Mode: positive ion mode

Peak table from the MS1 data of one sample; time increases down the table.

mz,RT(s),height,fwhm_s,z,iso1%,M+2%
585.500,1006,8.4e1,5,-,-,-
641.571,1006,6.1e1,8,-,-,-
420.351,1006,5.2e1,6,-,-,-
291.256,1006,5.0e1,6,-,-,-
728.591,1006,4.5e1,4,-,-,-
704.542,1006,4.2e1,5,-,-,-
723.484,1006,3.5e1,3,-,-,-
195.123,1006,3.1e1,10,-,-,-
481.435,1006,1.0e2,16,-,-,-
503.421,1006,9.6e1,6,-,-,-
549.506,1006,9.2e1,5,-,-,-
560.512,1006,8.6e1,4,-,-,-
509.477,1006,6.9e1,3,-,-,-
615.186,1006,6.5e1,5,-,-,-
925.280,1006,4.6e1,5,-,-,-
229.139,1006,3.0e1,3,-,-,-
574.502,1007,1.2e2,4,-,-,-
465.403,1007,1.0e2,17,-,-,-
394.332,1007,1.0e2,6,-,-,-
650.644,1007,8.3e1,10,-,-,-
553.542,1007,6.8e1,5,-,-,-
354.284,1007,6.6e1,2,-,-,-
448.381,1007,6.6e1,12,-,-,-
462.398,1007,6.5e1,15,-,-,-
518.467,1007,6.2e1,11,-,-,-
664.668,1007,6.0e1,5,-,-,-
772.610,1007,5.4e1,4,-,-,-
790.594,1007,5.4e1,4,-,-,-
630.480,1007,5.3e1,2,-,-,-
412.376,1007,5.1e1,9,-,-,-
569.578,1007,4.8e1,5,-,-,-
322.295,1007,3.9e1,10,-,-,-
725.620,1007,3.5e1,5,-,-,-
833.238,1007,3.3e1,6,-,-,-
626.203,1007,1.2e2,8,1,46,-
455.388,1007,1.0e2,4,-,-,-
584.492,1007,9.8e1,11,-,-,-
625.510,1007,7.9e1,3,-,-,-
703.552,1007,7.3e1,4,-,-,-
102.093,1007,5.8e1,10,-,-,-
654.215,1007,4.3e1,6,-,-,-
487.376,1008,1.2e2,15,-,-,-
534.492,1008,1.1e2,4,-,-,-
582.581,1008,1.0e2,4,-,-,-
642.562,1008,9.5e1,4,-,-,-
504.434,1008,8.2e1,10,-,-,-
541.441,1008,7.8e1,9,-,-,-
677.643,1008,6.5e1,10,-,-,-
788.621,1008,6.1e1,5,-,-,-
395.338,1008,5.0e1,11,-,-,-
355.292,1008,4.9e1,9,-,-,-
409.360,1008,4.3e1,6,-,-,-
336.288,1008,4.2e1,4,-,-,-
802.611,1008,3.3e1,5,-,-,-
477.412,1008,9.0e1,6,-,-,-
492.439,1008,8.9e1,12,-,-,-
646.611,1008,8.2e1,5,-,-,-
215.125,1008,4.6e1,10,-,-,-
554.554,1009,1.0e2,8,-,-,-
596.605,1009,8.3e1,9,-,-,-
443.335,1009,8.2e1,31,-,-,-
674.649,1009,8.0e1,10,-,-,-
421.348,1009,6.3e1,8,-,-,-
743.606,1009,5.2e1,3,-,-,-
352.304,1009,4.7e1,6,-,-,-
470.451,1009,4.5e1,5,-,-,-
369.319,1009,4.3e1,4,-,-,-
832.655,1009,3.0e1,5,-,-,-
535.478,1009,1.1e2,4,-,-,-
499.394,1009,1.1e2,10,-,-,-
613.507,1009,1.1e2,7,-,-,-
630.591,1009,9.3e1,7,-,-,-
568.584,1009,9.0e1,9,-,-,-
518.456,1009,8.5e1,15,-,-,-
435.361,1009,7.9e1,6,-,-,-
624.635,1009,7.0e1,8,-,-,-
726.633,1009,5.9e1,9,-,-,-
563.507,1010,1.1e2,4,-,-,-
559.485,1010,1.0e2,4,-,-,-
449.382,1010,8.9e1,10,-,-,-
583.488,1010,7.2e1,4,-,-,-
486.390,1010,7.1e1,23,-,-,-
514.426,1010,6.6e1,3,-,-,-
745.583,1010,6.2e1,7,-,-,-
533.364,1010,6.1e1,14,-,-,-
661.492,1010,5.7e1,3,-,-,-
425.213,1010,4.0e1,8,-,-,-
834.635,1010,3.8e1,4,-,-,-
508.470,1011,1.0e2,4,-,-,-
495.450,1011,8.3e1,5,-,-,-
429.318,1011,8.3e1,4,-,-,-
660.635,1011,7.6e1,14,-,-,-
558.486,1011,7.4e1,11,-,-,-
408.360,1011,7.4e1,18,-,-,-
403.300,1011,6.7e1,21,-,-,-
516.437,1011,6.7e1,7,-,-,-
291.251,1011,5.6e1,7,-,-,-
581.472,1011,5.1e1,3,-,-,-
420.364,1011,4.0e1,3,-,-,-
383.331,1011,4.0e1,5,-,-,-
458.356,1011,3.2e1,6,-,-,-
833.639,1011,3.1e1,7,-,-,-
491.419,1011,1.1e2,4,-,-,-
657.558,1011,9.9e1,11,-,-,-
530.432,1011,8.9e1,4,-,-,-
489.411,1011,8.4e1,3,-,-,-
744.597,1011,7.9e1,2,-,-,-
354.290,1011,7.7e1,5,-,-,-
662.650,1011,7.3e1,5,-,-,-
502.422,1011,6.5e1,3,-,-,-
381.316,1011,6.3e1,4,-,-,-
704.707,1011,4.8e1,6,-,-,-
444.347,1011,3.9e1,4,-,-,-
251.186,1011,2.8e1,8,-,-,-
571.474,1012,1.1e2,6,-,-,-
659.531,1012,1.1e2,8,-,-,-
447.355,1012,9.7e1,4,-,-,-
746.567,1012,7.8e1,9,-,-,-
581.576,1012,7.6e1,7,-,-,-
699.589,1012,7.2e1,7,-,-,-
368.307,1012,6.5e1,5,-,-,-
471.362,1012,6.2e1,12,-,-,-
398.354,1012,3.8e1,11,-,-,-
580.449,1012,3.4e1,5,-,-,-
716.703,1012,3.0e1,5,-,-,-
574.515,1012,1.1e2,3,-,-,-
513.413,1012,1.0e2,22,-,-,-
479.423,1012,1.0e2,26,-,-,-
453.408,1012,7.4e1,5,-,-,-
687.578,1012,7.1e1,5,-,-,-
652.663,1012,6.0e1,6,-,-,-
377.314,1012,5.3e1,7,-,-,-
569.583,1012,4.5e1,3,-,-,-
382.330,1012,4.0e1,4,-,-,-
229.141,1012,3.7e1,2,-,-,-
677.472,1012,3.3e1,4,-,-,-
506.453,1013,9.5e1,12,-,-,-
544.468,1013,7.7e1,11,-,-,-
611.500,1013,7.6e1,5,-,-,-
488.401,1013,6.8e1,3,-,-,-
367.308,1013,6.5e1,5,-,-,-
663.479,1013,6.4e1,4,-,-,-
402.296,1013,4.7e1,11,-,-,-
478.425,1013,8.1e1,14,-,-,-
714.597,1013,7.6e1,7,-,-,-
419.328,1013,5.8e1,5,-,-,-
457.344,1013,5.7e1,6,-,-,-
759.632,1013,4.3e1,5,-,-,-
832.633,1013,3.9e1,2,-,-,-
523.486,1014,1.1e2,6,-,-,-
631.546,1014,1.1e2,5,-,-,-
505.438,1014,1.0e2,10,-,-,-
543.447,1014,9.9e1,17,-,-,-
459.351,1014,9.7e1,11,-,-,-
512.513,1014,7.8e1,8,-,-,-
526.537,1014,6.3e1,3,-,-,-
790.599,1014,4.5e1,2,-,-,-
349.291,1014,4.3e1,8,-,-,-
601.501,1014,1.2e2,5,-,-,-
644.593,1014,1.1e2,3,-,-,-
439.387,1014,8.6e1,11,-,-,-
609.522,1014,8.1e1,5,-,-,-
497.472,1014,6.0e1,4,-,-,-
729.608,1014,5.2e1,7,-,-,-
727.618,1014,4.8e1,6,-,-,-
642.566,1015,1.0e2,6,-,-,-
630.585,1015,1.0e2,3,-,-,-
850.258,1015,9.8e1,7,-,-,-
532.475,1015,9.6e1,9,-,-,-
851.254,1015,8.9e1,5,1,77,55
616.469,1015,8.8e1,11,-,-,-
641.542,1015,8.3e1,11,-,-,-
567.566,1015,8.0e1,5,-,-,-
422.364,1015,7.7e1,13,-,-,-
712.620,1015,6.9e1,5,-,-,-
409.352,1015,3.7e1,5,-,-,-
458.365,1015,3.6e1,7,-,-,-
465.402,1015,1.1e2,4,-,-,-
510.497,1015,9.3e1,5,-,-,-
689.543,1015,5.4e1,9,-,-,-
834.238,1015,4.6e1,9,-,-,-
864.267,1015,3.7e1,5,-,-,-
650.630,1016,1.2e2,5,-,-,-
555.462,1016,9.3e1,8,-,-,-
464.405,1016,8.9e1,12,-,-,-
469.427,1016,7.3e1,3,-,-,-
698.618,1016,7.3e1,5,-,-,-
678.684,1016,6.2e1,6,-,-,-
385.292,1016,5.6e1,14,-,-,-
832.243,1016,5.1e1,12,-,-,-
702.671,1016,4.9e1,5,-,-,-
426.396,1016,4.6e1,5,-,-,-
577.534,1016,1.1e2,5,-,-,-
593.565,1016,9.4e1,5,-,-,-
565.539,1016,9.4e1,5,-,-,-
495.452,1016,9.1e1,7,-,-,-
596.500,1016,7.0e1,5,-,-,-
381.322,1016,6.6e1,34,-,-,-
397.337,1016,6.1e1,6,-,-,-
497.385,1016,6.0e1,7,-,-,-
498.499,1016,4.5e1,7,-,-,-
527.432,1017,1.2e2,31,-,-,-
550.186,1017,1.0e2,6,3,126,-
744.583,1017,8.0e1,8,-,-,-
624.649,1017,6.5e1,3,-,-,-
692.707,1017,5.2e1,8,-,-,-
474.381,1017,5.1e1,5,-,-,-
649.543,1017,4.8e1,3,-,-,-
745.608,1017,4.4e1,5,-,-,-
182.190,1017,3.9e1,17,-,-,-
597.620,1017,3.6e1,7,-,-,-
684.211,1017,3.0e1,5,-,-,-
574.513,1017,1.1e2,7,-,-,-
582.594,1017,1.0e2,6,-,-,-
447.358,1017,1.0e2,9,-,-,-
670.579,1017,9.7e1,5,-,-,-
537.506,1017,9.2e1,5,-,-,-
561.507,1017,8.3e1,4,-,-,-
696.613,1017,6.8e1,4,-,-,-
697.584,1017,6.4e1,3,-,-,-
420.350,1017,3.8e1,5,-,-,-
393.308,1018,1.0e2,4,-,-,-
273.165,1018,8.9e1,9,-,-,-
544.459,1018,8.9e1,6,-,-,-
505.443,1018,8.6e1,5,-,-,-
597.503,1018,8.6e1,3,-,-,-
610.618,1018,8.2e1,5,-,-,-
540.161,1018,8.2e1,5,-,-,-
639.551,1018,8.2e1,4,-,-,-
540.542,1018,8.2e1,8,-,-,-
630.492,1018,5.9e1,4,-,-,-
215.128,1018,4.5e1,4,-,-,-
603.527,1018,1.1e2,18,-,-,-
413.270,1018,8.3e1,3,-,-,-
433.356,1018,6.7e1,5,-,-,-
395.333,1018,5.6e1,9,-,-,-
504.435,1019,8.0e1,5,-,-,-
638.647,1019,7.0e1,4,-,-,-
707.495,1019,6.3e1,12,-,-,-
382.330,1019,4.8e1,5,-,-,-
559.480,1019,1.0e2,7,-,-,-
789.477,1019,9.4e1,3,-,-,-
832.247,1019,6.6e1,19,-,-,-
705.528,1019,6.5e1,5,-,-,-
575.415,1019,5.6e1,5,-,-,-
833.234,1019,5.6e1,6,-,-,-
779.575,1019,5.0e1,2,-,-,-
727.606,1019,4.6e1,4,-,-,-
535.486,1020,1.1e2,3,-,-,-
670.591,1020,9.3e1,2,-,-,-
369.315,1020,5.1e1,12,-,-,-
398.366,1020,3.4e1,4,-,-,-
646.611,1020,1.2e2,5,-,-,-
628.538,1020,1.1e2,10,-,-,-
521.467,1020,1.0e2,4,-,-,-
491.424,1020,9.6e1,5,-,-,-
624.533,1020,7.1e1,7,-,-,-
688.655,1020,7.1e1,5,-,-,-
793.576,1020,4.4e1,5,-,-,-
630.597,1021,7.7e1,6,-,-,-
728.598,1021,6.7e1,5,-,-,-
541.435,1021,6.5e1,5,-,-,-
474.388,1021,5.8e1,5,-,-,-
716.231,1021,8.5e1,3,-,-,-
492.447,1021,8.1e1,5,-,-,-
805.467,1021,5.3e1,2,-,-,-
510.486,1022,1.2e2,5,-,-,-
641.554,1022,9.3e1,7,-,-,-
525.500,1022,9.2e1,5,-,-,-
467.419,1022,7.4e1,7,-,-,-
547.483,1022,1.1e2,9,-,-,-
519.448,1023,1.2e2,8,-,-,-
520.474,1023,1.1e2,14,-,-,-
591.549,1023,1.1e2,3,-,-,-
437.378,1023,9.3e1,5,-,-,-
583.487,1023,8.8e1,8,-,-,-
728.618,1023,8.7e1,5,-,-,-
544.476,1023,8.1e1,5,-,-,-
435.365,1023,8.1e1,23,-,-,-
674.511,1023,7.2e1,5,-,-,-
729.595,1023,7.1e1,6,-,-,-
718.553,1023,5.7e1,5,-,-,-
749.539,1023,4.1e1,6,-,-,-
925.684,1023,3.3e1,5,-,-,-
746.574,1023,1.1e2,17,-,-,-
506.455,1023,1.1e2,4,-,-,-
597.501,1023,1.0e2,6,-,-,-
515.418,1023,9.7e1,5,-,-,-
450.398,1023,9.1e1,11,-,-,-
501.409,1023,8.8e1,10,-,-,-
406.330,1023,8.7e1,4,-,-,-
664.658,1023,8.5e1,8,-,-,-
666.676,1023,8.5e1,19,-,-,-
526.530,1023,8.0e1,6,-,-,-
609.516,1023,7.8e1,5,-,-,-
384.345,1023,7.3e1,7,-,-,-
352.313,1023,6.5e1,3,-,-,-
713.610,1023,6.1e1,8,-,-,-
511.401,1023,5.6e1,6,-,-,-
472.373,1023,5.6e1,12,-,-,-
570.598,1023,4.0e1,10,-,-,-
418.323,1023,3.5e1,5,-,-,-
507.457,1024,1.2e2,25,-,-,-
599.507,1024,1.1e2,4,-,-,-
657.552,1024,1.1e2,7,-,-,-
671.574,1024,1.0e2,12,-,-,-
516.440,1024,8.9e1,6,-,-,-
669.584,1024,7.8e1,8,-,-,-
462.392,1024,7.7e1,22,-,-,-
226.181,1024,7.1e1,3,-,-,-
630.477,1024,6.8e1,3,-,-,-
448.377,1024,6.6e1,5,-,-,-
433.349,1024,6.6e1,16,-,-,-
920.725,1024,6.5e1,10,-,-,-
790.611,1024,6.3e1,6,-,-,-
695.560,1024,6.0e1,5,-,-,-
497.487,1024,5.7e1,8,-,-,-
706.718,1024,5.0e1,6,-,-,-
409.361,1024,5.0e1,4,-,-,-
759.610,1024,4.5e1,6,-,-,-
251.184,1024,3.3e1,5,-,-,-
558.483,1024,1.2e2,18,-,-,-
523.490,1024,1.2e2,31,-,-,-
493.439,1024,1.2e2,11,-,-,-
569.468,1024,1.2e2,6,-,-,-
312.326,1024,1.1e2,3,-,-,-
699.603,1024,1.0e2,4,-,-,-
540.549,1024,9.3e1,8,-,-,-
595.590,1024,9.2e1,7,-,-,-
476.407,1024,9.1e1,6,-,-,-
712.621,1024,8.6e1,12,-,-,-
658.620,1024,8.2e1,5,-,-,-
407.332,1024,7.9e1,6,-,-,-
381.326,1024,7.8e1,5,-,-,-
422.365,1024,7.7e1,9,-,-,-
417.312,1024,7.1e1,12,-,-,-
500.417,1024,6.9e1,4,-,-,-
446.342,1024,6.4e1,6,-,-,-
725.617,1024,6.1e1,3,-,-,-
377.305,1024,5.0e1,10,-,-,-
640.561,1025,1.1e2,11,-,-,-
698.601,1025,1.1e2,5,-,-,-
530.449,1025,9.9e1,8,-,-,-
744.584,1025,8.9e1,3,-,-,-
526.537,1025,8.8e1,7,-,-,-
747.570,1025,7.4e1,6,-,-,-
533.374,1025,7.2e1,17,-,-,-
514.429,1025,6.9e1,5,-,-,-
511.487,1025,6.5e1,5,-,-,-
512.520,1025,6.2e1,10,-,-,-
763.574,1025,6.2e1,6,-,-,-
833.249,1025,5.1e1,8,-,-,-
427.395,1025,4.5e1,8,-,-,-
718.718,1025,4.1e1,9,-,-,-
554.560,1025,1.1e2,21,1,36,-
629.538,1025,1.1e2,9,-,-,-
492.441,1025,1.1e2,28,-,-,-
553.541,1025,9.8e1,16,-,-,-
544.464,1025,9.1e1,4,-,-,-
380.331,1025,8.8e1,7,-,-,-
740.632,1025,8.0e1,8,-,-,-
667.560,1025,7.0e1,4,-,-,-
754.663,1025,5.7e1,4,-,-,-
368.315,1025,5.3e1,3,-,-,-
402.288,1025,5.2e1,4,-,-,-
434.368,1025,5.1e1,21,-,-,-
755.645,1025,5.1e1,9,-,-,-
768.659,1025,4.8e1,7,-,-,-
413.379,1025,4.3e1,6,-,-,-
584.492,1026,1.2e2,7,-,-,-
477.414,1026,1.0e2,5,-,-,-
541.454,1026,9.8e1,8,-,-,-
411.356,1026,9.1e1,4,-,-,-
609.604,1026,8.8e1,10,-,-,-
726.619,1026,8.8e1,6,-,-,-
668.596,1026,8.5e1,5,-,-,-
354.286,1026,7.5e1,11,-,-,-
385.301,1026,7.4e1,3,-,-,-
502.418,1026,7.2e1,8,-,-,-
637.547,1026,6.7e1,5,-,-,-
652.562,1026,6.7e1,4,-,-,-
474.380,1026,6.6e1,8,-,-,-
553.442,1026,6.4e1,5,-,-,-
684.211,1026,3.7e1,6,-,-,-
509.472,1026,1.2e2,41,-,-,-
479.429,1026,1.2e2,4,-,-,-
629.533,1026,1.1e2,4,-,-,-
545.461,1026,1.0e2,9,-,-,-
478.424,1026,9.5e1,11,-,-,-
453.406,1026,9.4e1,11,-,-,-
672.549,1026,9.2e1,3,-,-,-
655.554,1026,8.1e1,4,-,-,-
540.439,1026,7.7e1,7,-,-,-
399.309,1026,7.4e1,6,-,-,-
460.372,1026,6.6e1,8,-,-,-
690.693,1026,6.2e1,5,-,-,-
718.701,1026,4.6e1,5,-,-,-
689.659,1026,4.3e1,5,-,-,-
556.578,1026,4.1e1,7,-,-,-
834.244,1026,3.5e1,5,-,-,-
